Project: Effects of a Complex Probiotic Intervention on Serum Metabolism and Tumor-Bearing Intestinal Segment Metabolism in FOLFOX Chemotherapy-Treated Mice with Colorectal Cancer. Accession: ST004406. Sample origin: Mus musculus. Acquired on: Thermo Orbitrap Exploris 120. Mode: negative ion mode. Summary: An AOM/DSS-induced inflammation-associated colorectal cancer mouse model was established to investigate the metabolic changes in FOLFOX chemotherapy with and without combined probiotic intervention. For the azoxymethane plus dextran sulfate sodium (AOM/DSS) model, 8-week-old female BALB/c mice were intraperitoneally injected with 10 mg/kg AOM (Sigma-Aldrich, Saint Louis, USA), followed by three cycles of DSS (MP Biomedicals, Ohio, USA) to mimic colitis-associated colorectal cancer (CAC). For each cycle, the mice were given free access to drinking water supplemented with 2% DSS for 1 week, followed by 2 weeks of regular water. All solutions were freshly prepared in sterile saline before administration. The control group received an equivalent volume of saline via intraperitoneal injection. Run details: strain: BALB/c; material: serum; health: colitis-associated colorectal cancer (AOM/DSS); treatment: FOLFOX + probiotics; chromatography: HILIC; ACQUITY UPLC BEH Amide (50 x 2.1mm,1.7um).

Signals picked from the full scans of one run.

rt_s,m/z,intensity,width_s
65,299.097,2.9e6,5
65,865.641,2.0e6,7
67,361.201,2.8e6,9
68,185.021,4.3e7,5
68,243.061,2.1e7,4
68,306.057,9.1e6,4
68,226.995,2.2e6,15
68,279.038,8.0e7,5
68,124.991,4.2e6,3
69,284.088,6.4e6,5
69,320.064,4.8e6,5
69,792.529,4.0e6,11
69,92.928,3.7e6,21
69,820.560,2.8e6,10
69,94.925,2.8e6,23
69,108.902,2.6e6,12
69,840.530,2.2e6,10
71,135.030,4.4e6,3
74,281.054,2.5e7,5
75,135.031,8.5e7,6
75,171.007,1.7e7,6
76,124.991,1.3e7,19
76,215.013,2.2e6,21
81,213.016,5.8e6,22
89,842.600,5.9e6,13
89,839.581,5.1e6,15
91,157.036,1.0e8,5
91,193.013,7.3e6,5
91,843.596,4.9e6,13
91,114.030,4.2e6,5
91,97.004,2.9e6,5
91,841.596,1.2e7,13
94,847.643,6.9e6,11
95,845.629,5.0e6,11
97,739.551,6.2e6,7
100,89.024,6.9e6,3
100,166.017,5.9e6,3
100,206.081,4.7e6,3
100,117.019,4.2e6,3
100,152.002,2.2e6,2
100,202.108,2.2e6,3
100,196.028,2.1e6,3
101,215.072,1.2e7,2
101,209.031,6.0e6,2
101,167.020,5.6e6,3
101,791.579,4.4e6,3
101,134.894,3.6e6,7
101,82.171,3.0e6,4
101,819.613,2.9e6,11
101,817.597,2.7e6,7
101,188.034,2.5e6,2
101,221.029,2.4e6,3
101,789.566,2.3e6,3
101,128.035,2.1e6,14
101,737.535,2.8e8,6
101,103.040,6.3e7,5
101,199.037,5.0e7,4
101,765.564,3.5e7,4
101,763.549,2.5e7,4
101,300.038,9.6e6,3
101,139.984,8.8e6,3
101,181.050,6.9e6,3
101,180.999,6.0e6,9
101,751.550,3.6e6,5
101,761.535,3.5e6,3
101,795.492,3.4e6,5
101,811.466,3.2e6,3
101,192.066,3.0e6,3
101,762.541,2.9e6,8
102,735.518,2.5e7,7
102,764.553,2.3e7,7
102,81.948,1.2e7,5
102,687.538,7.1e6,7
102,395.099,5.5e6,3
102,82.170,3.5e6,5
102,129.019,2.3e6,4
103,223.081,8.1e6,4
103,787.593,4.6e6,4
103,84.620,4.4e6,2
103,263.058,2.2e6,3
103,789.609,9.1e6,5
103,723.518,6.8e6,8
103,725.517,2.7e6,8
104,805.604,3.8e6,5
104,688.541,3.5e6,7
105,577.299,9.2e6,3
105,84.732,3.9e6,5
105,180.033,2.0e6,3
105,761.579,2.0e8,5
105,183.081,4.2e7,3
105,759.562,2.0e7,5
105,81.948,1.3e7,7
105,84.620,9.6e6,4
105,885.646,4.5e6,3
105,724.522,3.0e6,9
106,261.043,1.1e7,3
106,747.563,9.7e6,6
106,281.247,4.5e6,85
106,117.055,3.9e6,3
107,602.300,1.2e7,7
107,172.097,3.7e6,3
107,616.469,1.5e7,3
107,733.547,3.9e6,6
107,283.263,3.8e6,86
107,709.503,2.6e6,7
107,614.453,2.2e6,3
108,101.024,3.7e7,4
108,437.266,1.3e7,3
108,602.344,1.2e7,5
108,578.300,7.2e6,7
108,94.980,4.2e6,3
108,273.006,3.8e6,4
108,529.299,2.2e6,3
108,245.092,2.0e6,3
109,582.376,9.9e7,5
109,558.332,4.8e7,5
109,556.318,9.8e6,7
109,585.350,9.4e6,5
109,365.232,4.3e6,3
109,508.339,4.0e6,5
109,1081.689,3.3e6,4
109,435.250,2.8e6,4
109,666.468,2.1e6,6
109,433.234,3.1e6,3
109,583.337,2.3e6,5
110,580.360,2.2e7,5
110,554.302,1.8e7,5
110,581.319,4.0e6,5
110,1053.659,3.6e6,3
110,409.234,3.0e6,5
110,217.002,2.1e6,11
111,557.320,1.3e7,5
111,255.232,7.7e6,85
111,279.232,4.2e6,86
111,578.344,5.0e7,5
111,530.300,4.8e7,4
111,464.313,6.5e6,5
111,1025.630,4.4e6,4
111,1073.680,3.4e6,3
111,141.016,2.9e6,12
111,1019.606,2.2e6,4
111,636.347,2.1e6,4
112,554.344,1.6e8,5
112,524.276,4.3e7,5
112,1049.679,5.6e6,3
112,1097.624,3.0e6,3
113,626.344,1.1e8,4
113,602.300,2.2e7,4
113,500.276,2.0e7,4
113,629.319,6.2e6,4
113,1121.677,5.3e6,3
113,628.322,3.3e6,4
113,608.391,2.6e6,4
113,552.307,2.1e6,5
113,480.308,1.3e7,5
113,578.300,7.6e6,3
113,1077.707,6.7e6,3
113,436.282,5.9e6,4
113,596.391,3.9e6,4
114,602.344,4.9e7,5
114,558.331,4.2e7,4
114,585.351,1.2e7,4
114,1149.705,8.2e6,3
114,584.354,6.3e6,3
114,1081.690,5.1e6,3
114,478.292,3.3e6,4
114,476.276,3.0e6,5
114,201.112,2.2e6,3
115,582.376,3.7e8,5
115,1105.735,2.0e7,4
115,508.339,8.9e6,5
115,907.529,6.6e6,3
115,1125.711,3.9e6,4
115,883.530,1.0e8,3
115,909.545,6.4e7,3
115,98.170,4.0e6,3
115,899.562,3.7e6,3
115,101.061,2.4e6,3
116,885.547,1.5e9,3
116,98.394,7.2e7,3
116,98.506,3.7e7,3
116,1037.578,7.7e6,3
116,1103.720,6.2e6,5
116,674.387,4.7e6,5
117,580.360,6.9e7,5
117,881.514,4.1e7,3
117,871.530,2.1e7,3
117,514.283,7.3e6,3
117,1101.706,7.1e6,3
117,857.515,1.8e8,3
117,151.025,9.7e7,5
117,1077.706,1.6e7,3
117,568.360,1.4e7,5
117,95.280,7.5e6,3
117,214.021,4.4e6,6
117,95.391,3.6e6,3
117,452.277,3.2e6,5
117,855.498,2.4e6,3
117,1099.690,2.1e6,5
117,790.433,2.1e6,3
